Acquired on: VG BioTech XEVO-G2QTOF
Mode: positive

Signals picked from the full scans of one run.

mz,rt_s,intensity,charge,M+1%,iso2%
169.978,125,2.5e2,-,-,-
184.982,125,1.3e2,-,-,-
355.083,125,1.3e2,-,-,-
186.961,125,2.9e2,-,-,-
303.086,125,2.8e2,-,-,-
303.080,125,2.9e2,-,-,-
158.002,125,2.1e2,-,-,-
166.073,125,3.5e2,-,-,-
539.139,125,2.3e2,-,-,-
120.079,125,2.1e2,-,-,-
662.181,125,1.9e2,-,-,-
540.127,125,1.7e2,-,-,-
210.077,125,1.4e2,-,-,-
148.061,125,1.6e2,-,-,-
210.072,125,1.2e2,-,-,-
182.961,125,1.1e2,-,-,-
342.149,125,2.4e2,-,-,-
98.985,126,1.6e2,-,-,-
184.133,126,1.5e2,-,-,-
355.113,126,1.2e2,-,-,-
180.088,126,3.5e2,-,-,-
113.963,126,1.5e2,-,-,-
166.067,126,1.5e2,-,-,-
153.131,126,1.3e2,-,-,-
120.085,127,1.8e2,-,-,-
96.961,127,1.1e2,-,-,-
343.142,127,1.5e2,-,-,-
209.044,127,1.3e2,-,-,-
539.123,127,1.6e2,-,-,-
112.018,127,1.4e2,-,-,-
286.139,128,1.6e2,-,-,-
166.084,128,2.5e2,-,-,-
111.020,128,2.4e2,-,-,-
272.077,128,2.2e2,-,-,-
88.111,128,3.3e2,-,-,-
538.136,128,2.9e2,-,-,-
538.117,128,2.4e2,-,-,-
129.017,128,1.3e2,-,-,-
120.081,129,1.8e2,-,-,-
190.109,129,1.6e2,-,-,-
